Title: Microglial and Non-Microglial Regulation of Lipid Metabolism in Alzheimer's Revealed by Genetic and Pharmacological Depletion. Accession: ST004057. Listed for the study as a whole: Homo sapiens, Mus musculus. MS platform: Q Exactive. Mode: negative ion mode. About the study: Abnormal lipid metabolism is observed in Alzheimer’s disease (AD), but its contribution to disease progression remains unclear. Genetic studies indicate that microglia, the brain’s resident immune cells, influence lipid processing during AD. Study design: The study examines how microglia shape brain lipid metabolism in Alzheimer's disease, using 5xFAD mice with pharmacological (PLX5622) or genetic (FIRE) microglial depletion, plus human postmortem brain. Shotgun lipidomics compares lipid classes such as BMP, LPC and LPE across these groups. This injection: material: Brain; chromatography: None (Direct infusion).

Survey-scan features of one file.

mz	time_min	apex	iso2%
843.627	0.93	5.2e4	-
787.851	0.93	4.8e4	-
918.926	0.93	4.7e4	-
680.507	0.95	5.5e4	-
910.460	0.95	5.3e4	-
654.556	0.95	3.7e4	-
670.587	0.97	4.5e4	-
783.568	0.97	4.4e4	-
806.497	0.98	4.7e4	-
830.624	0.98	4.2e4	-
501.279	0.99	3.6e4	-
903.602	1.00	5.5e4	-
832.498	1.00	5.5e4	-
574.457	1.00	4.9e4	-
855.519	1.00	4.5e4	-
738.554	1.00	3.8e4	-
808.927	1.02	5.4e4	-
760.582	1.02	5.2e4	-
568.265	1.02	5.1e4	-
744.624	1.02	5.1e4	-
689.482	1.02	4.7e4	-
620.863	1.02	4.6e4	-
632.445	1.02	4.6e4	-
941.916	1.02	4.2e4	-
855.934	1.03	5.7e4	-
544.963	1.03	5.5e4	-
886.504	1.03	4.8e4	-
655.504	1.03	4.8e4	-
768.953	1.03	4.7e4	-
946.577	1.03	4.3e4	-
786.927	1.03	4.2e4	-
975.917	1.05	5.5e4	-
921.845	1.05	5.4e4	-
724.429	1.05	5.0e4	-
893.580	1.05	5.3e4	-
675.484	1.06	5.0e4	-
659.517	1.06	4.0e4	-
845.542	1.07	5.1e4	-
732.551	1.07	4.9e4	-
729.632	1.07	4.0e4	-
869.732	1.08	4.0e4	-
715.563	1.09	5.3e4	-
718.608	1.09	4.8e4	-
832.498	1.09	4.7e4	-
654.556	1.09	3.9e4	-
744.624	1.10	5.2e4	-
807.569	1.10	5.0e4	-
616.504	1.10	4.3e4	-
898.766	1.11	4.8e4	-
872.634	1.11	4.1e4	-
830.624	1.12	5.0e4	-
808.927	1.12	5.5e4	-
818.579	1.14	5.1e4	-
758.566	1.14	4.8e4	-
726.453	1.14	4.3e4	-
592.964	1.14	4.1e4	-
867.517	1.15	4.0e4	-
753.559	1.16	4.3e4	-
680.572	1.16	4.1e4	-
834.575	1.17	4.8e4	-
544.963	1.19	4.0e4	-
545.318	1.19	5.5e4	-
852.934	1.19	5.4e4	-
910.460	1.20	5.1e4	-
768.953	1.20	4.7e4	-
830.624	1.20	4.6e4	-
809.933	1.20	4.5e4	-
783.529	1.22	5.4e4	-
686.950	1.22	4.2e4	-
604.513	1.23	5.6e4	-
568.264	1.24	5.7e4	-
662.535	1.24	5.4e4	-
859.622	1.24	5.2e4	-
715.565	1.24	5.1e4	-
693.442	1.24	4.7e4	-
795.593	1.24	4.4e4	-
680.507	1.25	5.3e4	-
903.601	1.25	3.9e4	-
538.956	1.25	3.7e4	-
872.634	1.27	5.4e4	-
552.955	1.27	5.3e4	-
634.504	1.27	4.8e4	-
944.507	1.29	5.7e4	-
744.411	1.29	5.6e4	-
552.270	1.30	5.4e4	-
744.624	1.30	4.4e4	-
861.545	1.31	4.7e4	-
544.963	1.31	4.6e4	-
807.674	1.32	5.5e4	-
807.569	1.32	5.5e4	-
752.845	1.32	5.4e4	-
800.562	1.33	5.6e4	-
830.482	1.33	5.2e4	-
560.451	1.33	5.1e4	-
567.443	1.33	4.6e4	-
565.366	1.33	5.4e4	-
544.305	1.33	4.9e4	-
643.444	1.33	4.7e4	-
781.473	1.35	5.1e4	-
760.483	1.35	4.8e4	-
527.369	1.35	4.7e4	-
988.839	1.36	4.8e4	-
872.634	1.36	4.0e4	-
830.624	1.37	5.6e4	-
686.950	1.37	5.3e4	-
599.317	1.37	5.1e4	-
893.617	1.38	5.6e4	-
703.473	1.38	5.0e4	-
858.654	1.38	4.6e4	-
902.634	1.38	4.6e4	-
579.445	1.39	5.6e4	-
895.577	1.39	5.0e4	-
895.483	1.39	4.6e4	-
874.650	1.40	4.9e4	-
693.441	1.40	4.7e4	-
786.927	1.40	4.6e4	-
680.571	1.40	4.5e4	-
591.400	1.40	4.6e4	-
783.568	1.40	4.3e4	-
604.513	1.40	4.2e4	-
760.582	1.41	5.2e4	-
504.954	1.41	4.9e4	-
820.639	1.41	4.8e4	-
567.443	1.41	4.4e4	-
732.551	1.43	5.6e4	-
527.369	1.43	4.7e4	-
903.601	1.44	5.7e4	-
632.445	1.44	5.4e4	-
626.525	1.44	5.0e4	-
755.941	1.46	4.3e4	-
544.305	1.46	5.6e4	-
575.944	1.46	5.3e4	-
529.986	1.46	5.0e4	-
874.485	1.46	5.0e4	-
784.440	1.46	5.0e4	-
800.561	1.47	4.8e4	-
752.845	1.47	4.7e4	-
877.669	1.47	4.5e4	-
779.476	1.47	4.0e4	-
758.566	1.48	5.2e4	-
830.481	1.48	4.6e4	-
808.927	1.49	5.5e4	-
893.617	1.49	4.5e4	-
895.484	1.51	4.9e4	-
874.649	1.51	4.4e4	-
703.473	1.52	4.1e4	-
802.955	1.52	4.1e4	-
921.612	1.53	5.6e4	-
668.960	1.53	5.6e4	-
944.507	1.53	5.1e4	-
754.512	1.54	5.7e4	-
988.839	1.54	5.0e4	-
605.470	1.54	4.6e4	-
870.618	1.55	5.0e4	-
935.941	1.55	4.9e4	-
946.577	1.57	5.2e4	-
781.473	1.58	3.8e4	-
579.445	1.59	5.2e4	-
805.471	1.59	4.0e4	-
628.380	1.60	4.7e4	-
786.927	1.60	5.6e4	-
501.963	1.60	4.8e4	-
606.886	1.60	4.8e4	-
832.498	1.61	5.2e4	-
501.279	1.61	5.0e4	-
659.516	1.62	5.3e4	-
897.764	1.62	5.3e4	-
921.612	1.65	4.2e4	-
858.655	1.66	5.6e4	-
918.593	1.67	5.6e4	-
802.955	1.67	4.8e4	-
626.525	1.67	4.3e4	-
776.494	1.67	4.1e4	-
594.960	1.67	4.5e4	-
800.562	1.69	5.4e4	-
877.622	1.71	5.2e4	-
751.426	1.72	5.6e4	-
785.486	1.72	5.5e4	-
560.452	1.72	5.3e4	-
606.886	1.72	5.1e4	-
632.445	1.74	5.0e4	-
655.504	1.74	4.7e4	-
895.484	1.74	4.1e4	-
894.939	1.74	5.4e4	-
537.265	1.76	5.2e4	-
659.517	1.77	5.6e4	-
571.395	1.77	5.4e4	-
845.542	1.77	5.1e4	-
754.512	1.77	4.8e4	-
800.562	1.78	5.7e4	-
591.399	1.78	4.8e4	-
874.650	1.79	4.3e4	-
744.411	1.80	4.8e4	-
903.601	1.81	5.5e4	-
501.963	1.81	4.8e4	-
608.949	1.81	5.2e4	-
778.533	1.82	4.3e4	-
638.949	1.83	5.4e4	-
641.525	1.83	5.3e4	-
785.486	1.84	5.4e4	-
